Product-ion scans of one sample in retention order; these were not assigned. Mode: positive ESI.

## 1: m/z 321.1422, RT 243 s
93.075 52
105.036 102
105.073 61
123.047 94
125.098 51
197.022 50
215.031 101
259.100 65
319.187 51
321.142 1000

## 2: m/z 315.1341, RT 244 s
77.041 13
95.052 10
105.037 414
106.041 33
107.053 21
149.065 1000
150.068 104

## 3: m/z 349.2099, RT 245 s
105.039 61
107.054 95
149.066 51
171.120 48
181.057 89
225.052 69
245.127 75
347.162 52
347.199 55
349.212 1000

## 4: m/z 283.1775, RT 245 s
105.038 135
107.053 1000
107.089 44
108.058 86
133.068 204
147.086 119
179.009 61
197.020 79
215.031 175
225.101 50

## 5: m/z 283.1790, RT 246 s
105.039 132
107.053 1000
133.071 105
197.019 106
211.083 80
215.029 125
235.226 112
263.220 646
264.229 73
281.233 474

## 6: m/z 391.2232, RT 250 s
105.037 54
125.100 94
149.103 59
215.033 64
227.136 95
251.136 67
373.212 130
389.207 149
389.266 1000
391.224 755

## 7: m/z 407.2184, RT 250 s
197.020 104
233.121 132
251.134 939
252.141 154
265.148 108
293.144 244
389.210 129
405.197 264
405.236 196
407.219 1000

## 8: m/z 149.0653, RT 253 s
77.042 266
78.044 29
91.055 18
95.052 266
96.056 25
105.008 17
105.039 1000
106.042 98
149.066 133

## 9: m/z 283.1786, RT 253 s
105.038 196
107.053 1000
108.058 77
133.068 109
147.088 77
149.066 63
179.007 75
197.019 87
215.029 122
247.092 82

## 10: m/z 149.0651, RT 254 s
77.042 224
78.047 21
95.052 330
96.061 31
105.038 1000
106.040 133
149.065 163

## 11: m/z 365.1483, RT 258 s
95.090 75
97.072 111
105.037 75
123.083 97
159.088 93
215.029 123
349.204 94
363.190 118
363.226 199
365.148 1000

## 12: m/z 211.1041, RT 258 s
77.042 69
95.053 119
105.038 1000
105.073 12
106.041 63
109.068 14
137.102 14
149.065 521
150.069 47
179.023 11

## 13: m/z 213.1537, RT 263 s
77.042 103
93.073 24
95.053 152
105.037 1000
105.074 24
106.041 113
107.086 33
133.105 19
149.065 407
150.069 91

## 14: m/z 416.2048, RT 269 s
99.048 53
105.037 172
145.057 48
149.065 1000
150.068 109
167.077 43
181.055 34
193.091 57
233.109 36
414.357 32

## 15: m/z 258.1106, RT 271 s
95.053 37
105.037 1000
106.040 66
160.997 68
163.081 432
164.086 66
179.008 129
197.019 257
215.030 456
216.035 33

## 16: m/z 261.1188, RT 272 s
77.041 47
105.038 213
160.999 51
179.006 144
197.019 263
198.023 86
215.030 445
216.033 125
219.024 78
261.120 1000

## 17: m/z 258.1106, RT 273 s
95.053 56
105.037 1000
106.041 86
160.997 87
163.081 428
164.085 57
179.008 207
197.019 375
215.030 592
233.041 45

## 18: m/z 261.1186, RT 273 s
105.038 196
106.042 69
179.007 165
180.010 52
197.019 241
198.022 71
215.030 377
216.032 139
219.021 66
261.118 1000

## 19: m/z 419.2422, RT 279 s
83.088 331
125.101 321
157.093 255
175.103 254
189.118 386
213.119 639
227.135 1000
231.130 372
245.148 369
401.232 256

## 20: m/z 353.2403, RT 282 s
95.051 48
105.035 47
133.105 61
135.085 48
157.108 52
221.126 56
247.098 96
287.127 125
351.225 312
353.240 1000

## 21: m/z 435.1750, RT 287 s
125.100 102
171.106 83
175.117 145
189.118 97
227.134 180
235.140 246
245.145 184
377.168 146
433.267 53
435.175 1000

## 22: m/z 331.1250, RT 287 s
95.089 23
105.037 266
106.040 28
107.089 17
121.104 25
149.064 1000
150.067 91
177.093 19
215.030 26
331.125 122

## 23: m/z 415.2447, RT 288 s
83.089 170
97.104 606
107.090 161
125.099 1000
149.065 191
171.106 294
189.118 400
227.133 333
261.119 155
415.244 322

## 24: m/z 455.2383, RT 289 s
125.100 55
149.063 24
171.108 24
189.117 51
211.101 151
245.144 90
246.149 26
263.090 22
267.127 188
455.237 1000

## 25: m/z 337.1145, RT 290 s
95.088 46
105.034 122
149.062 45
161.000 64
179.007 71
197.018 92
215.031 154
335.190 218
335.228 263
337.115 1000

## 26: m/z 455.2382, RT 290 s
105.037 46
125.100 58
149.064 63
211.099 72
245.147 50
267.130 125
334.107 55
452.278 70
453.289 65
455.239 1000

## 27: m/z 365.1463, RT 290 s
105.038 89
107.089 81
149.064 96
175.118 91
197.022 107
215.031 231
243.098 74
363.185 130
363.224 124
365.147 1000

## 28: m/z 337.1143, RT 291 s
95.052 81
105.037 117
107.089 73
150.069 79
197.019 100
215.029 91
245.076 67
335.191 223
335.228 218
337.114 1000

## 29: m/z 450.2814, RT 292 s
97.104 101
125.100 366
171.107 235
189.118 352
227.134 1000
228.137 112
245.145 524
397.232 152
415.243 212
416.244 71

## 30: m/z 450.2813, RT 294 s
125.099 447
171.108 305
189.115 330
227.135 1000
228.138 160
245.146 541
397.232 169
415.247 330
447.246 198
447.285 245

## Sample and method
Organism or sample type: Homo sapiens
Mass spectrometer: maXis
Preparation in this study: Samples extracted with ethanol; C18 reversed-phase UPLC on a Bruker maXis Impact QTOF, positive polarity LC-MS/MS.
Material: oral cavity swab
Method: C18 RP-UPLC maXis Impact positive mode
Clinical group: healthy late preterm infant
Tags: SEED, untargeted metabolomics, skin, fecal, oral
